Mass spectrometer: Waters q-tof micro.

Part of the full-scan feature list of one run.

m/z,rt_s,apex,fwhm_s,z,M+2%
821.628,315,2.4e3,3,-,-
874.636,315,1.8e3,3,-,-
793.539,315,1.5e3,1,-,-
848.648,315,8.9e3,3,1,-
593.514,315,3.2e3,3,1,-
818.561,315,2.5e3,2,-,-
338.341,315,2.2e3,7,-,-
802.573,315,3.6e3,3,1,-
744.594,315,2.2e3,2,-,-
761.610,316,1.2e4,3,-,-
149.024,316,2.8e3,6,-,-
842.587,316,2.3e3,5,-,-
102.128,316,2.2e3,4,-,-
801.634,316,3.3e3,2,-,-
820.590,316,8.1e3,3,-,-
904.600,316,2.9e3,2,1,-
563.538,316,2.7e3,4,-,-
895.576,316,1.8e3,2,-,-
364.257,316,1.6e3,1,-,-
844.580,316,1.6e3,2,-,-
842.614,316,1.4e3,2,-,-
730.569,316,8.1e3,9,1,-
852.586,316,6.6e3,2,1,19
776.559,316,6.5e3,2,-,-
852.653,316,3.8e3,3,-,-
886.627,316,3.4e3,2,1,-
821.582,316,2.9e3,2,-,-
793.588,316,2.7e3,3,-,-
872.681,316,1.5e3,2,-,-
839.558,316,1.4e3,5,-,-
878.586,317,8.5e3,2,1,18
777.552,317,2.5e3,2,-,-
613.555,317,1.8e3,3,-,-
846.666,317,4.3e3,3,1,-
808.590,317,1.8e3,4,-,-
727.538,317,1.7e3,3,-,-
840.568,317,4.4e3,6,-,-
825.635,317,2.9e3,3,-,-
808.632,317,2.1e3,3,-,-
789.542,317,1.4e3,1,-,-
